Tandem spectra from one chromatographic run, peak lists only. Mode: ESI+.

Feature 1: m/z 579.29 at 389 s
76.08=2336, 112.38=1968, 183.34=1885, 216.75=1803, 300.81=2500, 301.14=10000, 301.76=1885, 302.14=4468, 378.88=1926, 385.70=2295

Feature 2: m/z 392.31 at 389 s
117.28=1418, 176.15=1418, 250.86=1564, 283.23=1818, 303.19=1455, 349.07=1382, 367.12=1455, 390.30=1527, 392.19=1891, 392.31=10000

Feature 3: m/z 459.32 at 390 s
208.51=6665, 250.92=7100, 278.20=4783, 336.14=5508, 346.86=6377, 375.08=4927, 379.95=5942, 456.36=4783, 459.14=5508, 459.33=10000

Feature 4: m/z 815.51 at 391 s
226.95=5000, 262.93=4136, 294.94=4326, 322.88=3943, 352.89=3655, 398.91=3845, 520.81=3943, 560.84=3462, 709.44=4231, 815.52=10000

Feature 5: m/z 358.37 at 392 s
147.09=974, 193.69=1105, 212.50=1842, 220.94=1237, 236.50=1132, 269.59=1210, 288.91=974, 341.24=1132, 356.25=1316, 358.37=10000

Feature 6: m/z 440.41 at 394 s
76.08=2239, 224.91=1642, 284.26=2388, 323.64=1592, 341.32=2388, 415.23=2040, 437.79=4280, 438.23=1592, 440.27=6318, 440.41=10000

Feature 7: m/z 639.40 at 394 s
78.95=3665, 156.07=4426, 181.04=3281, 216.10=3435, 219.08=3740, 347.15=3970, 371.17=4199, 436.19=3435, 553.29=3359, 639.40=10000

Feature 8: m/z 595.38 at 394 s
127.03=2788, 158.84=2605, 201.87=3152, 226.95=2666, 347.17=2910, 381.36=2424, 525.27=2910, 527.16=2485, 593.68=3274, 595.37=10000

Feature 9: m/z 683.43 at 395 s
194.94=1008, 229.12=901, 243.12=1052, 306.92=1223, 352.91=858, 368.27=1073, 435.22=966, 597.31=1888, 612.35=1008, 683.43=10000

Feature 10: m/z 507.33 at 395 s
145.10=3015, 226.95=2964, 284.17=2161, 293.17=2211, 413.88=2061, 437.18=2211, 471.98=2211, 505.14=2111, 505.32=2261, 507.33=10000

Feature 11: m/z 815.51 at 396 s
140.95=1892, 187.84=2000, 204.26=1946, 270.97=2162, 442.82=2324, 608.90=2162, 728.32=2433, 811.54=1946, 815.18=1946, 815.52=10000

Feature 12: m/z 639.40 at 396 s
167.89=730, 185.08=691, 200.10=678, 271.15=652, 375.19=730, 513.27=939, 553.30=704, 554.30=769, 569.32=756, 639.41=10000

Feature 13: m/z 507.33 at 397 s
142.06=2820, 155.26=1276, 183.10=1483, 207.28=1425, 260.12=1335, 287.15=1246, 300.56=1632, 303.42=1246, 326.91=1157, 507.33=10000

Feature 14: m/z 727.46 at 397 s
218.09=1396, 258.75=1688, 271.16=1818, 507.27=1493, 520.85=1493, 579.47=1526, 590.82=1461, 724.54=1493, 725.32=1493, 727.46=10000

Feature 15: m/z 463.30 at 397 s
141.07=1412, 203.47=1102, 215.08=1526, 219.13=1384, 272.64=1610, 377.19=1582, 377.88=1554, 397.07=1187, 405.68=1271, 463.30=10000

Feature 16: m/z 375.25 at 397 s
212.16=3901, 214.17=2764, 235.25=3171, 240.98=2927, 248.60=2195, 297.29=3496, 307.03=2847, 321.24=2603, 328.07=2195, 375.25=10000

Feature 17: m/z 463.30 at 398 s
127.04=604, 138.27=766, 215.09=707, 330.17=692, 378.47=721, 379.26=619, 395.20=634, 410.97=692, 417.86=648, 463.30=10000

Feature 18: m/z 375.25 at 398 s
80.72=1349, 97.84=1171, 183.59=1018, 221.34=764, 231.98=865, 303.83=814, 304.42=1145, 355.61=916, 373.23=1399, 375.25=10000

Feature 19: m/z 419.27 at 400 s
83.45=505, 115.58=566, 173.04=566, 233.10=554, 319.76=505, 344.54=591, 374.32=554, 378.82=517, 419.28=10000, 419.37=702

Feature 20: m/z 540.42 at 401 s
211.08=3000, 237.37=3616, 249.19=3308, 258.89=3691, 273.13=4231, 283.26=3845, 403.81=3462, 468.87=2922, 473.14=3999, 540.43=10000

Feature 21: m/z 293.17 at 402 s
92.26=1296, 95.15=1547, 120.00=1272, 139.07=1122, 181.05=1147, 189.77=1272, 226.95=2145, 254.21=1621, 263.13=1222, 293.17=10000

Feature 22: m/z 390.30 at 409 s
98.99=1393, 158.94=1362, 168.85=1022, 249.20=1362, 268.13=805, 288.92=1053, 312.06=991, 384.38=1300, 388.27=1362, 390.30=10000

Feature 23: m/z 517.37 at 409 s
327.27=2018, 333.92=1560, 351.85=1376, 379.91=1743, 402.92=1560, 442.56=2751, 450.89=1467, 451.20=2111, 480.41=1284, 517.37=10000

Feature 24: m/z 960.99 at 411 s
273.85=6671, 282.86=7039, 288.92=7039, 299.93=6485, 366.91=7225, 388.88=10000, 483.64=8892, 544.69=7411, 687.09=6299, 960.99=7225

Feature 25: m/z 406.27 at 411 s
111.85=594, 224.92=2971, 226.95=990, 240.15=2573, 293.21=4258, 365.54=2971, 377.21=4258, 395.81=5742, 406.27=10000

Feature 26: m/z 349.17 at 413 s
109.97=913, 114.20=1025, 246.81=1158, 251.51=802, 266.32=802, 309.20=1715, 347.26=847, 349.09=824, 349.18=10000, 349.27=936

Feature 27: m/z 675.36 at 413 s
100.06=2324, 308.89=2542, 336.92=2324, 346.26=2433, 349.17=10000, 427.29=2217, 566.89=2217, 598.79=2487, 632.37=2433, 673.43=2542

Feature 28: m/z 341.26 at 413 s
134.33=3333, 163.94=417, 201.10=1166, 216.92=2917, 323.07=2500, 335.20=3416, 336.80=1000, 341.27=10000

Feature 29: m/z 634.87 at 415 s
163.07=4653, 201.71=4951, 265.96=5049, 338.10=4556, 349.19=5347, 359.90=4951, 362.92=10000, 363.93=5547, 498.93=3564, 606.21=4355

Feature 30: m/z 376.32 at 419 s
97.11=1497, 230.68=1370, 263.12=1179, 264.92=1306, 322.13=1210, 322.48=1752, 335.27=1370, 374.30=5508, 376.26=1242, 376.32=10000

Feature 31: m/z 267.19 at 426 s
132.99=2140, 145.89=1990, 183.16=2189, 195.14=3433, 207.30=2388, 207.64=2189, 232.41=1642, 267.14=2289, 267.19=10000, 267.22=2040

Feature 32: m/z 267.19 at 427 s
133.99=1565, 134.98=1497, 194.14=1666, 214.65=1565, 217.14=1735, 221.14=1735, 232.06=1700, 265.10=1769, 265.14=1531, 267.19=10000

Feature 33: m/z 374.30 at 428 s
82.48=2087, 94.55=1130, 238.40=956, 288.92=1870, 303.20=1565, 303.92=1696, 333.18=1044, 333.28=1609, 370.72=1218, 374.30=10000

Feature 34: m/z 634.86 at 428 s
226.95=6104, 263.12=5156, 283.15=4841, 305.89=3999, 362.93=10000, 430.91=8735, 553.77=3999, 563.29=4631, 566.84=4211, 631.47=3474

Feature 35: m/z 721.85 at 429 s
155.98=3218, 160.97=4087, 265.97=3303, 308.95=3218, 356.92=3740, 374.30=10000, 516.92=3479, 599.83=3652, 629.78=3564, 721.50=3303

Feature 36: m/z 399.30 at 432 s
312.01=3254, 332.96=2222, 397.21=2301, 399.21=3730, 399.30=10000

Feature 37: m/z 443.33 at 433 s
269.16=4297, 287.14=3555, 329.21=3140, 333.17=2810, 333.34=3057, 363.99=3223, 366.07=3718, 374.30=7109, 377.32=3801, 443.34=10000

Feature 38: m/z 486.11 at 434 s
216.93=6782, 228.69=10000, 315.85=9816, 363.51=7318, 386.97=6782, 391.44=9464, 421.35=6782, 483.93=7142, 486.12=6962, 486.35=8033

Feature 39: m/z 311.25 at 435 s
111.12=2793, 115.55=3015, 137.03=3015, 215.82=3235, 219.86=2354, 260.50=4485, 309.13=2720, 309.16=3235, 309.19=2720, 311.26=10000

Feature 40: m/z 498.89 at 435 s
171.07=4038, 226.95=10000, 227.95=2981, 294.94=6729, 298.91=2981, 362.93=6729, 381.29=3269, 430.94=4231, 457.31=6152, 496.82=5000

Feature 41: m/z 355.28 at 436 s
113.08=2812, 115.06=3313, 155.13=3687, 194.40=2563, 287.16=2500, 311.28=2688, 332.30=3188, 337.30=2937, 353.29=3062, 355.28=10000

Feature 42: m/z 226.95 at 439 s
117.31=3296, 141.09=2159, 145.92=2615, 147.96=2386, 158.96=10000, 161.97=2046, 163.93=2386, 225.11=4092, 227.05=2329, 227.16=2842

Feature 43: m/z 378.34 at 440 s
109.14=4128, 110.62=1926, 164.11=3394, 216.88=2568, 222.15=10000, 251.02=3579, 278.25=2751, 376.16=2202, 376.31=2477, 378.33=2294

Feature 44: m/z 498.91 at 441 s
105.24=4077, 176.04=2847, 218.64=3076, 226.95=10000, 358.88=3076, 362.93=4539, 467.27=3154, 471.45=3230, 498.81=4385, 499.31=3462

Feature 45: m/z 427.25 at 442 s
133.60=4426, 181.09=2900, 184.90=3130, 206.65=3359, 220.93=3894, 226.95=10000, 303.27=2976, 425.22=3589, 425.39=3054, 427.25=8931

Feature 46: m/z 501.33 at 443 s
95.57=4326, 156.71=3750, 209.13=3845, 226.95=10000, 294.94=3364, 302.10=3462, 498.86=4905, 499.17=4614, 499.33=3750, 501.34=7402

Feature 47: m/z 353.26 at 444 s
158.97=2510, 216.92=2040, 226.95=1804, 291.23=2157, 313.29=4863, 331.30=5688, 332.31=2666, 338.34=1843, 351.19=2118, 353.26=10000

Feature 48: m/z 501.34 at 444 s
158.95=3792, 163.03=3547, 220.93=2581, 226.95=10000, 259.24=2742, 294.94=2500, 461.26=2500, 499.36=3953, 501.32=7905, 501.46=2419

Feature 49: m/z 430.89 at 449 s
123.08=3516, 157.10=2656, 195.96=781, 226.92=2812, 226.95=10000, 326.46=1172, 333.26=859, 387.18=2422, 429.32=3125, 431.25=3594

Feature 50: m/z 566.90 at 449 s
75.48=5000, 77.38=3889, 158.97=4556, 226.95=10000, 246.90=3555, 294.93=3555, 363.95=4333, 430.91=8887, 464.78=3223, 564.45=4111

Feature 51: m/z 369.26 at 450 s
216.82=3391, 273.26=3130, 301.21=3303, 303.90=2957, 304.27=3303, 329.21=2695, 350.29=2347, 351.29=2347, 369.26=10000, 369.29=4087

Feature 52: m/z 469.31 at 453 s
176.35=2312, 226.94=1937, 243.65=3250, 311.19=2312, 326.22=1375, 379.07=1125, 466.32=2375, 467.41=2125, 469.27=2438, 469.31=10000

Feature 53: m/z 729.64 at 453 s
89.07=1460, 158.56=2080, 260.87=1313, 346.79=1350, 362.93=1570, 367.27=1387, 372.22=1642, 376.32=10000, 377.32=2153, 512.84=1715

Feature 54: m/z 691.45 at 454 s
90.52=2842, 200.96=3894, 337.23=5264, 337.93=3684, 338.12=2947, 362.94=4526, 376.33=4421, 617.15=4841, 624.82=3157, 691.46=10000

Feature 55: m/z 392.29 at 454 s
195.12=6538, 327.23=6284, 347.30=4358, 348.28=5513, 353.29=2693, 363.86=2820, 382.35=5000, 390.72=4744, 392.29=10000, 392.36=4102

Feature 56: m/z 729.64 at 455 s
215.56=1324, 226.95=1622, 278.28=1920, 325.20=1556, 376.32=10000, 377.32=5562, 390.16=1390, 407.14=1423, 472.24=1324, 686.38=1755

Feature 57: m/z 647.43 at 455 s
143.90=2407, 242.96=2715, 377.31=2469, 408.32=1914, 410.82=2839, 444.87=2532, 554.72=2284, 644.48=2469, 645.41=2098, 647.43=10000

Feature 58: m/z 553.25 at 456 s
76.49=860, 94.28=1792, 226.95=2581, 227.92=1255, 280.30=1255, 280.88=1219, 362.91=860, 479.33=1147, 553.16=1183, 553.25=10000

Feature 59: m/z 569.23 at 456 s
102.65=3433, 226.95=3433, 261.86=2986, 294.93=2837, 362.92=2537, 364.92=2837, 430.91=4626, 533.87=3433, 566.11=3135, 569.23=10000

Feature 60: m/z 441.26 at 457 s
329.25=848, 355.16=580, 371.16=781, 375.33=826, 426.93=826, 437.45=424, 438.14=625, 441.26=10000, 441.40=379, 441.50=357

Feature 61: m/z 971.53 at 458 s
226.95=8525, 294.92=4631, 307.07=3894, 425.29=8105, 441.28=5791, 569.23=10000, 840.85=4631, 882.80=4526, 940.76=6001, 951.26=4106

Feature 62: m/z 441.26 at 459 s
439.31=4490, 441.25=10000, 441.32=3572

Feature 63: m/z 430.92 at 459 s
143.52=397, 151.45=1508, 226.95=10000, 311.29=3333, 349.28=1746, 362.94=3015, 428.30=4285, 429.21=2539, 431.24=3730, 431.30=2778

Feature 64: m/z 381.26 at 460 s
236.12=1576, 264.92=1243, 310.25=1302, 331.20=1364, 363.33=1212, 378.44=1364, 379.18=1182, 379.22=1333, 381.26=10000, 381.30=6636

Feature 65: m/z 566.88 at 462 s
158.96=3108, 226.95=10000, 293.15=2230, 294.94=2703, 362.93=6826, 404.23=2500, 430.91=2703, 441.23=3716, 500.30=4189, 567.25=2568

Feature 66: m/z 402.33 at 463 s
164.67=3047, 171.14=3428, 225.72=1523, 326.17=3237, 357.20=2666, 358.28=2952, 358.30=2761, 359.30=1714, 400.21=2571, 402.33=10000

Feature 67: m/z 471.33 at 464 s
128.08=1873, 195.07=1760, 200.95=1610, 248.09=1722, 269.96=1835, 308.57=2173, 451.32=2209, 468.42=1498, 469.31=1573, 471.33=10000

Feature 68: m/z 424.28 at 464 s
81.71=4885, 223.14=4658, 226.95=4319, 239.14=5229, 290.31=4885, 421.19=4431, 421.31=4773, 422.31=4546, 422.36=10000, 424.29=5454

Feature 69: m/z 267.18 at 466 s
221.85=10000, 242.87=2326, 265.11=7907, 265.13=7907, 267.15=8835

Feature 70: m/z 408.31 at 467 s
178.12=2739, 221.13=1691, 221.17=7739, 222.18=2003, 236.16=1709, 249.16=1747, 250.18=10000, 251.18=1948, 266.17=3418, 406.29=1672

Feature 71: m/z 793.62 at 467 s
165.10=2489, 202.12=3135, 222.18=2627, 226.96=2856, 250.18=5762, 266.18=2673, 268.18=2673, 362.30=4055, 408.31=10000, 409.32=2903

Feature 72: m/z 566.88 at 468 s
165.12=3098, 226.95=10000, 294.93=4248, 362.93=3362, 430.90=6016, 430.93=4690, 434.86=4336, 439.15=3362, 524.88=3806, 564.38=3098

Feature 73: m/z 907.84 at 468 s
158.96=4390, 226.95=10000, 234.72=4065, 362.93=4878, 365.15=3740, 370.98=3660, 566.89=8457, 634.88=6587, 641.14=4229, 702.88=4473

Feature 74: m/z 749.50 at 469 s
243.92=1737, 252.88=1971, 302.22=1783, 399.09=1783, 421.32=1925, 610.91=1925, 640.49=1925, 669.07=1737, 709.36=1783, 749.50=10000

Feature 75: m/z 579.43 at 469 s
90.55=3250, 226.96=4167, 284.25=3750, 301.21=4333, 386.23=3750, 575.86=3167, 576.78=3501, 577.29=3501, 577.33=3667, 579.43=10000

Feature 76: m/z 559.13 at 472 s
123.85=2937, 135.00=2113, 226.96=1959, 279.93=2010, 306.49=2474, 316.48=2062, 440.67=1907, 461.16=2010, 559.13=10000, 559.38=4897

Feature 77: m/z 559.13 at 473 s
75.26=1660, 125.10=1501, 216.92=1818, 352.90=1383, 457.24=1581, 489.91=1305, 510.12=1226, 559.13=10000, 559.37=1501, 559.42=2174

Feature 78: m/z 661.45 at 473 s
102.31=1536, 184.89=1311, 191.07=1610, 206.90=1423, 228.95=1648, 277.18=1349, 330.20=1610, 524.82=1686, 659.36=1798, 661.45=10000

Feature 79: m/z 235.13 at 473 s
135.05=1443, 219.71=3711, 235.09=4434, 235.14=10000

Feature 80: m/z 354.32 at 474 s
97.05=2795, 115.03=3645, 122.60=2966, 253.23=2542, 287.20=2542, 289.98=3813, 296.28=6440, 331.31=10000, 332.30=5762, 354.32=2881

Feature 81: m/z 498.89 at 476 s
107.05=2820, 226.95=10000, 362.93=1630, 430.91=1718, 458.20=1718, 468.88=1586, 496.33=2026, 496.83=4009, 497.37=3259, 499.27=1982

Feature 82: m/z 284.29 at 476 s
77.78=1588, 101.67=1824, 102.67=1705, 121.35=1118, 150.12=2825, 160.37=2883, 177.76=1353, 178.50=3000, 284.30=10000, 284.32=2118

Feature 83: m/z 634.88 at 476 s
107.40=2908, 158.96=3262, 200.89=3831, 226.95=2766, 349.31=3262, 362.92=10000, 407.21=2837, 430.91=3618, 498.90=2625, 631.42=3049

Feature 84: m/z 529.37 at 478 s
155.15=682, 186.06=928, 226.95=1780, 362.94=985, 494.23=682, 496.35=852, 498.29=1099, 498.90=1099, 527.33=776, 529.37=10000

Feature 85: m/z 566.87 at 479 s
226.95=8252, 227.96=4661, 242.94=5435, 294.94=5244, 358.87=5049, 362.92=5049, 362.92=5244, 430.91=10000, 533.35=5342, 547.01=4563

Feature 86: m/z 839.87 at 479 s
142.32=2996, 200.96=2781, 226.95=10000, 286.99=3049, 298.87=2246, 362.93=4224, 498.91=2512, 566.88=4331, 703.86=2460, 839.69=2566

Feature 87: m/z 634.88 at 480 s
90.98=2435, 158.96=4404, 226.95=9946, 276.14=2020, 277.14=2590, 362.93=4922, 430.91=10000, 498.90=4507, 619.55=2073, 633.00=2332

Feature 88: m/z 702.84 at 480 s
226.91=4031, 226.95=10000, 227.96=3877, 246.90=3877, 362.92=6045, 430.91=5581, 431.92=2947, 634.88=3567, 700.45=3411, 702.63=3022

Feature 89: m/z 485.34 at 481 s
205.05=1909, 216.93=2111, 226.95=1709, 238.11=1608, 269.05=1959, 341.27=1608, 420.90=2261, 452.82=1859, 482.29=2111, 485.34=10000

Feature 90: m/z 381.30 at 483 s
107.96=1008, 128.95=1362, 137.51=1035, 200.94=1035, 226.95=1117, 235.09=1172, 296.95=1254, 381.15=1254, 381.18=1307, 381.30=10000

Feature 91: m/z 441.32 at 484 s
226.95=821, 234.45=821, 335.92=1020, 340.49=995, 349.52=1070, 352.31=970, 371.16=945, 403.30=1119, 423.21=895, 441.31=10000

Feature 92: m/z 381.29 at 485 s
226.95=3604, 271.04=1892, 286.83=450, 315.24=2162, 325.21=2974, 378.98=1711, 381.30=10000, 381.63=1711

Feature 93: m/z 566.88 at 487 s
93.45=3684, 104.29=3772, 128.63=4648, 146.60=4036, 185.10=4473, 244.24=5439, 257.01=4561, 362.92=9121, 430.91=10000, 431.92=3860

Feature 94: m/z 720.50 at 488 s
271.16=4942, 430.94=3820, 514.87=5279, 516.99=4494, 584.92=4605, 593.81=4942, 625.07=4044, 629.32=3820, 657.18=5169, 720.50=10000

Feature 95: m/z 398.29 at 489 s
89.90=10000, 267.98=961, 334.30=4807, 394.11=3846, 396.09=5576, 398.28=8463

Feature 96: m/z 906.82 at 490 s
158.96=3245, 212.96=2659, 226.95=10000, 430.92=3352, 476.86=2074, 499.91=2074, 568.89=2128, 597.41=2128, 770.86=6011, 834.87=2925

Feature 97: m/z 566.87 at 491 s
158.97=2639, 191.11=2761, 216.90=3435, 226.95=10000, 228.96=2576, 324.00=2761, 326.92=4355, 362.93=4172, 363.94=2700, 430.91=9082

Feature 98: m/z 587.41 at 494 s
123.08=1133, 135.05=1093, 226.95=1888, 357.10=1232, 362.95=1153, 374.64=1034, 584.86=1074, 585.41=1113, 587.32=1034, 587.41=10000

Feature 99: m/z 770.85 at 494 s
158.96=8315, 226.95=10000, 229.01=3645, 242.93=4580, 291.16=3926, 377.05=4485, 498.90=8970, 499.91=6357, 566.89=8315, 634.89=5420

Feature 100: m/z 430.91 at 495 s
129.84=1976, 158.96=1860, 226.95=10000, 294.93=2267, 357.14=1744, 392.82=1570, 415.05=2441, 428.74=3257, 431.12=2209, 431.21=1919

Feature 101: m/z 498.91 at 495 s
158.97=3081, 175.89=1289, 226.95=10000, 293.23=1100, 294.93=1069, 294.95=1163, 362.63=1100, 362.92=2705, 430.92=1478, 497.38=1383

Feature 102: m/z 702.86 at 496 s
158.96=2106, 226.96=2573, 362.92=4036, 430.91=10000, 566.90=2164, 566.96=2164, 567.90=2222, 632.06=2164, 699.47=2515, 702.87=2339

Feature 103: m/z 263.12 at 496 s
222.18=2844, 222.57=431, 252.87=3362, 261.11=3362, 261.13=6035, 263.13=10000, 263.17=4827

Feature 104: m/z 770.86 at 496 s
90.98=5210, 158.97=5728, 220.48=5415, 430.91=10000, 498.89=9585, 498.93=8750, 499.21=5625, 566.89=8647, 753.25=5835, 770.51=6772

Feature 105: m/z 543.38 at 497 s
271.14=758, 336.92=758, 366.25=722, 372.38=758, 404.93=1047, 426.77=812, 430.92=776, 540.32=1011, 540.85=956, 543.39=10000

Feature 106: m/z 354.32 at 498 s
100.06=3740, 101.04=3589, 238.09=3970, 273.14=3054, 295.29=3359, 313.28=10000, 314.31=5039, 331.30=8853, 333.30=3511, 352.20=3435

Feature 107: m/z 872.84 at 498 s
158.96=2637, 209.92=3101, 226.95=10000, 313.07=2947, 353.08=3567, 396.20=3643, 430.03=3643, 430.91=3411, 453.15=2869, 870.50=2712

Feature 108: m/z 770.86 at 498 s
158.96=10000, 226.96=6602, 228.95=4399, 362.92=5801, 430.92=7002, 498.90=8301, 527.35=4199, 566.89=4900, 729.49=8599, 736.53=3999

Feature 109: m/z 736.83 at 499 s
132.55=4238, 184.92=5762, 226.95=10000, 252.89=4783, 277.18=5977, 279.02=4456, 322.20=4238, 430.92=4348, 589.47=4238, 639.85=4238

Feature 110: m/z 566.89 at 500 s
91.61=2397, 98.68=2603, 158.96=2296, 226.95=4438, 362.93=10000, 363.92=2551, 430.91=8672, 435.17=2194, 563.85=2194, 565.26=2551

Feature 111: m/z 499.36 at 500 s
158.96=1725, 226.95=9399, 227.94=1478, 294.96=1760, 362.93=1760, 497.82=1620, 499.21=1866, 499.25=1444, 499.36=10000, 499.46=1971

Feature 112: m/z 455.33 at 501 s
135.05=939, 139.40=863, 216.70=990, 265.18=1066, 274.18=863, 396.40=964, 452.51=888, 455.14=914, 455.33=10000, 455.60=1396

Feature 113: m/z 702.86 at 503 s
86.53=2583, 105.83=3242, 158.96=2856, 184.05=2142, 226.95=7803, 294.93=2252, 430.92=10000, 431.91=2197, 498.90=3242, 634.87=4121

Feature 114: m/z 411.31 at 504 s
208.90=1005, 222.18=1323, 240.70=1296, 277.17=873, 371.16=847, 394.48=926, 409.16=873, 409.27=1376, 411.31=10000, 411.39=1164

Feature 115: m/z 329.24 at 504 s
77.89=1694, 269.20=1780, 285.30=1823, 286.06=2416, 286.29=1737, 307.80=1398, 313.27=1102, 327.12=1440, 329.05=1737, 329.24=10000

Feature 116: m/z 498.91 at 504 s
158.96=2588, 176.97=2646, 181.67=3589, 184.89=2764, 226.96=10000, 259.02=2588, 362.93=4294, 430.92=3118, 464.24=2883, 497.38=2354

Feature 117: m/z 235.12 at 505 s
105.63=2754, 115.46=4592, 125.40=510, 152.81=5815, 195.80=3674, 208.74=4897, 220.11=3979, 233.08=3979, 235.13=10000

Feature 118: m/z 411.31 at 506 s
207.02=1284, 221.00=642, 279.19=504, 371.16=2156, 394.42=2202, 406.50=642, 407.44=1009, 409.26=1560, 411.22=1376, 411.30=10000

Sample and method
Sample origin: Homo sapiens
Mass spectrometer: maXis
Preparation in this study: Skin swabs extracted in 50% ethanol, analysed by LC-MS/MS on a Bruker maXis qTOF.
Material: facial skin swab
Time: day 2
Dataset: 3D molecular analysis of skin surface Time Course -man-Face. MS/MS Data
